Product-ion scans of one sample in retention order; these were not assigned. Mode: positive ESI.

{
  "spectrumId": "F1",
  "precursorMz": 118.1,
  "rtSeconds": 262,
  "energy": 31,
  "mzs": [72.1],
  "intensities": [100]
}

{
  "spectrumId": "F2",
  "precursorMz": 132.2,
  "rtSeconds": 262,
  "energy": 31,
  "mzs": [86.1],
  "intensities": [100]
}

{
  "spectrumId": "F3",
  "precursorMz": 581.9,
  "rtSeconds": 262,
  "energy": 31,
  "mzs": [221.1, 251.8, 273.4, 295.5, 300.2, 306.0, 317.6, 320.5, 335.1, 349.8, 540.8, 546.7, 561.5, 570.4],
  "intensities": [11, 8, 9, 8, 6, 8, 6, 11, 10, 9, 8, 9, 12, 100]
}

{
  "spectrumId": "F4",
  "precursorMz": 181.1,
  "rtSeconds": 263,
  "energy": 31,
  "mzs": [133.1, 134.1, 135.1, 149.0, 162.0, 163.1],
  "intensities": [62, 100, 27, 20, 5, 10]
}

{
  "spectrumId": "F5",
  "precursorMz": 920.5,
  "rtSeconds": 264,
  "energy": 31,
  "mzs": [595.2, 775.2, 781.8, 807.5, 830.3, 857.8, 867.6, 880.0, 901.4, 902.4, 905.6, 908.4, 909.8, 910.7],
  "intensities": [32, 32, 45, 31, 32, 45, 32, 36, 73, 36, 56, 48, 100, 87]
}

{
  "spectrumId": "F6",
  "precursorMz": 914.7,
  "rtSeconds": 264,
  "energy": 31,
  "mzs": [752.1, 783.7, 847.6, 848.5, 867.2, 869.7, 870.6, 895.6, 896.4, 897.2, 898.5, 900.3, 901.3, 912.8],
  "intensities": [39, 59, 32, 35, 31, 100, 82, 57, 72, 62, 43, 30, 41, 56]
}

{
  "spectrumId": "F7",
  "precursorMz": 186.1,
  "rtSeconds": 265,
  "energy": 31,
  "mzs": [110.1, 123.2, 139.1, 140.1, 141.0, 149.2, 151.2, 153.0, 154.0, 157.2, 158.1, 167.1, 168.2, 169.0],
  "intensities": [69, 17, 17, 9, 10, 12, 9, 18, 10, 16, 13, 100, 54, 82]
}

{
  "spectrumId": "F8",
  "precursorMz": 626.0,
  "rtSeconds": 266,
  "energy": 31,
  "mzs": [221.1, 229.7, 251.6, 264.9, 273.6, 291.2, 295.7, 305.8, 335.2, 349.7, 590.8, 599.9, 605.4, 614.3],
  "intensities": [28, 22, 24, 21, 19, 14, 22, 18, 21, 16, 31, 14, 32, 100]
}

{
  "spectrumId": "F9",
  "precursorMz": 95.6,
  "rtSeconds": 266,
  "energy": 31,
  "mzs": [67.1, 68.1, 79.1, 80.2, 87.2],
  "intensities": [100, 10, 5, 6, 11]
}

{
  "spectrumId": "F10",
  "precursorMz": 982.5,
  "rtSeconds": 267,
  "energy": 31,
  "mzs": [893.3, 901.8, 905.5, 913.9, 928.9, 937.1, 938.0, 956.3, 960.7, 963.1, 963.9, 964.9, 969.4, 972.1],
  "intensities": [31, 22, 100, 32, 26, 65, 39, 28, 27, 25, 26, 40, 36, 22]
}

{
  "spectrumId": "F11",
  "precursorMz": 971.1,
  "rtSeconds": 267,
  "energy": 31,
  "mzs": [501.3, 557.8, 833.4, 889.3, 889.9, 921.3, 927.2, 928.6, 929.5, 934.6, 943.4],
  "intensities": [6, 4, 9, 5, 77, 26, 100, 5, 5, 8, 5]
}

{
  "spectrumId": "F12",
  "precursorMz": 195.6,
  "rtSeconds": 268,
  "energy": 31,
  "mzs": [133.2, 134.2, 135.2, 137.1, 149.1, 150.2, 151.1, 152.2, 154.2, 163.0, 164.0, 167.1, 177.1, 178.0],
  "intensities": [12, 13, 16, 14, 16, 18, 96, 16, 18, 86, 100, 26, 63, 47]
}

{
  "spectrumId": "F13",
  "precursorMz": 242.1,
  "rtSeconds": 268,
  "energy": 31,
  "mzs": [225.1],
  "intensities": [100]
}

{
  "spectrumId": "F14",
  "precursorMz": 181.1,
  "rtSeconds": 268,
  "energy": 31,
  "mzs": [133.2, 134.1, 135.1, 149.0, 162.0, 163.1],
  "intensities": [61, 100, 28, 26, 4, 8]
}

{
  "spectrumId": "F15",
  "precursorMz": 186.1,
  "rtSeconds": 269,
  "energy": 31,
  "mzs": [110.1, 111.1, 123.1, 139.1, 140.1, 143.0, 149.2, 153.0, 154.1, 157.1, 167.1, 168.2, 169.0, 170.1],
  "intensities": [68, 9, 19, 12, 11, 8, 8, 13, 53, 13, 100, 43, 76, 9]
}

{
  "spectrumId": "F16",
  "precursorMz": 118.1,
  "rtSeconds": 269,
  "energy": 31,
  "mzs": [72.1],
  "intensities": [100]
}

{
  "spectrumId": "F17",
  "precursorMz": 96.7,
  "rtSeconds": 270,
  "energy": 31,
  "mzs": [55.1, 57.2, 66.9, 69.2, 79.2, 97.1],
  "intensities": [87, 7, 11, 100, 44, 24]
}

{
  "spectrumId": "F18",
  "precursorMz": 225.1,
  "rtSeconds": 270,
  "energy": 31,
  "mzs": [119.1, 133.1, 134.1, 161.1, 162.3, 165.1, 174.1, 189.1, 207.1, 208.1],
  "intensities": [6, 100, 9, 45, 4, 10, 23, 6, 54, 7]
}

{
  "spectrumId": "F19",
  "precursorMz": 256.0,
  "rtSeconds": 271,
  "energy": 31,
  "mzs": [130.2, 199.2, 209.1, 210.0, 211.1, 212.1, 223.0, 224.0, 225.1, 227.0, 237.1, 238.2, 239.2, 256.2],
  "intensities": [16, 13, 22, 21, 19, 13, 45, 27, 24, 33, 100, 34, 39, 11]
}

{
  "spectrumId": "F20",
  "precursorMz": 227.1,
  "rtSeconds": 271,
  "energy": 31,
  "mzs": [119.1, 133.1, 134.2, 135.1, 161.1, 162.1, 166.1, 167.2, 174.1, 175.1, 190.1, 208.2, 209.1, 210.1],
  "intensities": [8, 89, 100, 6, 28, 58, 11, 7, 14, 26, 9, 75, 64, 9]
}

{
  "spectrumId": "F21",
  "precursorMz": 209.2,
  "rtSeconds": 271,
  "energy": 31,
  "mzs": [133.3, 134.1, 135.1],
  "intensities": [13, 100, 26]
}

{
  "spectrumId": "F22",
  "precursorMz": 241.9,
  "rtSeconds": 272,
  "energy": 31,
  "mzs": [225.1],
  "intensities": [100]
}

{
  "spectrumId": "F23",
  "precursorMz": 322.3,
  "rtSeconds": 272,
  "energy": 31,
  "mzs": [152.1, 161.1, 193.2, 259.2, 260.2, 263.2, 276.2, 277.2, 278.2, 287.2, 305.2],
  "intensities": [10, 5, 13, 19, 4, 5, 100, 20, 15, 4, 9]
}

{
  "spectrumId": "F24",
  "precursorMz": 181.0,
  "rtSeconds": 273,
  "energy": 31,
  "mzs": [132.3, 133.2, 134.1, 135.1, 149.0, 162.1, 163.1],
  "intensities": [5, 62, 100, 22, 29, 5, 8]
}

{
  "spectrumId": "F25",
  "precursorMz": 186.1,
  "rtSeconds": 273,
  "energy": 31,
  "mzs": [110.1, 123.2, 139.1, 140.2, 143.1, 149.1, 151.1, 153.0, 153.9, 157.2, 167.1, 168.2, 169.0, 170.1],
  "intensities": [90, 21, 13, 11, 10, 12, 12, 15, 13, 17, 100, 45, 91, 11]
}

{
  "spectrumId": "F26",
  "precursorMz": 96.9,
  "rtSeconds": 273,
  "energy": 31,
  "mzs": [55.2, 67.2, 69.2, 79.1],
  "intensities": [97, 6, 100, 72]
}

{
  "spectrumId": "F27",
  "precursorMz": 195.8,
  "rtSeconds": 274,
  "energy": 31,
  "mzs": [135.2, 137.2, 151.1, 152.1, 154.1, 163.2, 164.0, 167.0, 177.1, 178.1, 179.0],
  "intensities": [5, 4, 37, 6, 6, 34, 100, 13, 20, 17, 4]
}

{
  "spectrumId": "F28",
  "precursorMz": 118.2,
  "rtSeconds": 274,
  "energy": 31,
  "mzs": [72.1],
  "intensities": [100]
}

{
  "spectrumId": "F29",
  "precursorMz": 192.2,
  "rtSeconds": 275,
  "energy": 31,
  "mzs": [119.0, 120.1],
  "intensities": [100, 7]
}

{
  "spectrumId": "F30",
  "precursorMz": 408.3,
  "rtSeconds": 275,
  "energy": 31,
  "mzs": [173.1, 253.2, 271.1, 288.2, 289.3, 306.2, 307.3, 316.2, 334.1, 345.2, 362.3, 363.3],
  "intensities": [26, 8, 5, 16, 5, 41, 6, 16, 10, 8, 100, 18]
}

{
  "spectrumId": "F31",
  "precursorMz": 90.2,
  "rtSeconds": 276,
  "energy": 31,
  "mzs": [59.1, 60.7, 62.0, 72.1, 73.2],
  "intensities": [5, 9, 54, 100, 8]
}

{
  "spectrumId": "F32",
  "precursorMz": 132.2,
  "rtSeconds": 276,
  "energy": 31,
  "mzs": [86.1],
  "intensities": [100]
}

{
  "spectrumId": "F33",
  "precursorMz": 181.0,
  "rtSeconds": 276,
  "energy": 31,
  "mzs": [132.3, 133.2, 134.1, 135.2, 149.0, 162.1, 163.1],
  "intensities": [5, 61, 100, 19, 34, 6, 11]
}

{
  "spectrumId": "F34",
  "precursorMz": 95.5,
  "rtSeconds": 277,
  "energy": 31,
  "mzs": [63.0, 67.2, 68.1],
  "intensities": [10, 100, 13]
}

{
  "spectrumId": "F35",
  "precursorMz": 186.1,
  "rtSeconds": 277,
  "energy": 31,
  "mzs": [110.1, 111.2, 123.1, 126.1, 139.1, 140.2, 149.1, 153.1, 154.0, 157.0, 167.1, 168.2, 169.0, 169.9],
  "intensities": [87, 12, 21, 10, 17, 11, 12, 18, 14, 22, 100, 50, 74, 13]
}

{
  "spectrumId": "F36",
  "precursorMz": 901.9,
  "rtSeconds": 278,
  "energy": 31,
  "mzs": [485.3, 599.3, 672.6, 782.2, 801.5, 810.7, 827.5, 857.6, 861.4, 882.5, 883.4, 884.5, 885.3, 892.2],
  "intensities": [23, 22, 22, 34, 32, 24, 32, 50, 30, 77, 54, 100, 39, 27]
}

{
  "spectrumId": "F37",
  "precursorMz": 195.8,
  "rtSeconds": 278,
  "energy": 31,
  "mzs": [151.1, 154.0, 163.2, 164.1, 177.1, 178.1],
  "intensities": [14, 5, 26, 100, 10, 10]
}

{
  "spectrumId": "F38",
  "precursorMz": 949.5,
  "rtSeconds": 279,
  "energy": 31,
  "mzs": [450.3, 685.4, 790.3, 793.6, 833.3, 875.3, 898.7, 905.0, 920.9, 922.1, 927.4, 930.7, 931.5, 932.5],
  "intensities": [37, 22, 33, 36, 23, 29, 34, 75, 49, 64, 26, 32, 66, 100]
}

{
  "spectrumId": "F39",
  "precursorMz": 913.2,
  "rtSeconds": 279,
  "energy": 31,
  "mzs": [727.3, 763.0, 768.1, 813.6, 850.9, 867.9, 868.7, 878.4, 883.4, 893.6, 894.9, 895.6, 896.7, 900.2],
  "intensities": [39, 34, 41, 35, 70, 45, 35, 45, 57, 68, 100, 67, 45, 55]
}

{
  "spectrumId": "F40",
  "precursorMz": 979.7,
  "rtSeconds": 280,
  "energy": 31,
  "mzs": [702.5, 805.5, 853.2, 906.5, 918.6, 921.6, 922.9, 934.9, 935.9, 950.4, 952.7, 960.6, 961.7, 962.6],
  "intensities": [32, 33, 44, 27, 30, 51, 70, 57, 30, 58, 43, 55, 100, 30]
}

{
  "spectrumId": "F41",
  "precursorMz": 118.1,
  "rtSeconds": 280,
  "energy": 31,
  "mzs": [72.1],
  "intensities": [100]
}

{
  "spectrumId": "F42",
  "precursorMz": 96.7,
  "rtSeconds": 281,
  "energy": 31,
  "mzs": [55.2, 67.1, 69.1, 79.1],
  "intensities": [100, 8, 89, 68]
}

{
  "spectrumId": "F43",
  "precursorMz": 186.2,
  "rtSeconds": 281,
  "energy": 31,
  "mzs": [110.0, 123.1, 139.1, 140.2, 141.1, 143.0, 153.0, 154.0, 157.1, 158.1, 167.0, 168.2, 169.0, 170.1],
  "intensities": [69, 22, 13, 13, 12, 10, 13, 11, 13, 10, 75, 41, 100, 11]
}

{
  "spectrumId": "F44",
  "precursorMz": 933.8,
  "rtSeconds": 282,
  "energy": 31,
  "mzs": [586.4, 607.4, 620.2, 750.7, 755.6, 785.2, 786.4, 817.5, 845.1, 912.8, 914.3, 915.4, 916.5, 924.1],
  "intensities": [23, 20, 21, 25, 21, 28, 26, 21, 43, 30, 47, 100, 36, 42]
}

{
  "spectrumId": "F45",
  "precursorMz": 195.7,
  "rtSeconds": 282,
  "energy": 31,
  "mzs": [149.1, 151.1, 153.1, 154.1, 163.1, 164.0, 167.2, 177.1, 178.1, 179.0],
  "intensities": [7, 23, 5, 6, 33, 100, 5, 21, 14, 5]
}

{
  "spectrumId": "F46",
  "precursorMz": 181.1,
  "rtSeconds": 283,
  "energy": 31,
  "mzs": [133.2, 134.1, 135.1, 149.0, 162.0, 163.1],
  "intensities": [62, 100, 24, 22, 5, 7]
}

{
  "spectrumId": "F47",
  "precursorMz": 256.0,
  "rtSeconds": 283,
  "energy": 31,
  "mzs": [239.1],
  "intensities": [100]
}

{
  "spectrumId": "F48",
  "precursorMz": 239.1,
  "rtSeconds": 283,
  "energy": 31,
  "mzs": [133.1, 147.1, 148.2, 175.2, 176.2, 188.2, 221.1],
  "intensities": [22, 100, 6, 94, 8, 6, 19]
}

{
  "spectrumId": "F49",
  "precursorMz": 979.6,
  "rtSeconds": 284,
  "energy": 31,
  "mzs": [415.2, 611.4, 765.1, 819.6, 851.5, 877.0, 882.3, 912.4, 929.3, 932.7, 935.8, 962.6, 963.6, 969.3],
  "intensities": [49, 72, 54, 58, 56, 58, 51, 52, 85, 48, 46, 100, 57, 45]
}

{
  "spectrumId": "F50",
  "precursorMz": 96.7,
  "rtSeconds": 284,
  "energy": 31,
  "mzs": [55.2, 67.1, 69.2, 79.1, 97.0],
  "intensities": [100, 5, 99, 48, 6]
}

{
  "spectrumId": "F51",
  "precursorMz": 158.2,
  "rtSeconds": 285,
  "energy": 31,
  "mzs": [102.1, 103.1, 116.1],
  "intensities": [100, 5, 6]
}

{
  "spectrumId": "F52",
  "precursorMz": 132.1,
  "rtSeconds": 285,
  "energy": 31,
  "mzs": [86.1],
  "intensities": [100]
}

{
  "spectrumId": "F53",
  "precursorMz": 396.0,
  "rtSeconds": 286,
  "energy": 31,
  "mzs": [153.1, 166.0, 212.2, 264.8, 350.0, 351.2, 352.3, 362.9, 363.9, 366.6, 367.4, 377.0, 378.1, 379.0],
  "intensities": [100, 20, 39, 62, 59, 17, 12, 18, 13, 15, 17, 25, 33, 17]
}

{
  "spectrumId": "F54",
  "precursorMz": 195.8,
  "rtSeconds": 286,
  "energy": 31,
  "mzs": [135.1, 149.1, 150.2, 151.1, 154.2, 163.2, 164.0, 167.1, 177.1, 178.1, 179.1],
  "intensities": [5, 8, 4, 21, 6, 29, 100, 9, 25, 14, 4]
}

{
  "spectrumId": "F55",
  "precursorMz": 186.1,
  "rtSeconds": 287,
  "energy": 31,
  "mzs": [110.1, 111.2, 123.2, 126.1, 139.2, 140.3, 149.2, 153.1, 154.1, 157.1, 167.1, 168.3, 169.1, 170.0],
  "intensities": [93, 12, 16, 13, 17, 15, 15, 20, 17, 19, 100, 66, 80, 9]
}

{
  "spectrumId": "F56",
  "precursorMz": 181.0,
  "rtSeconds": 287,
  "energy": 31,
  "mzs": [133.1, 134.1, 135.1, 148.9, 162.1, 163.1],
  "intensities": [60, 100, 20, 27, 5, 9]
}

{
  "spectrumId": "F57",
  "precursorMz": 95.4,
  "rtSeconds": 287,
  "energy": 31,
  "mzs": [67.2, 68.1, 78.1, 79.1, 83.1],
  "intensities": [100, 22, 10, 25, 20]
}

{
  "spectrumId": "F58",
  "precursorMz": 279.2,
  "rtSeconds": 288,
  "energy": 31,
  "mzs": [201.1, 202.1, 279.1],
  "intensities": [100, 10, 7]
}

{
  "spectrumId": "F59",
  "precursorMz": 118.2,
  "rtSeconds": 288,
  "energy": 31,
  "mzs": [72.1],
  "intensities": [100]
}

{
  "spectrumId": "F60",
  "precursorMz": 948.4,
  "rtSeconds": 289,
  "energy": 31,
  "mzs": [734.2, 777.6, 832.3, 833.7, 882.9, 897.7, 902.3, 912.5, 919.6, 921.8, 925.4, 928.8, 929.7, 930.7],
  "intensities": [27, 17, 20, 49, 35, 100, 42, 21, 21, 22, 27, 19, 33, 68]
}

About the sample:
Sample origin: Rattus norvegicus
Acquired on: Thermo Q Exactive Orbitrap
Material: brain tissue
Method: positive mode, reversed phase C18-PFP
This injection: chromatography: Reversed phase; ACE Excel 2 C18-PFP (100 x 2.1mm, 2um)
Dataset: Cocaine administration and withdrawal
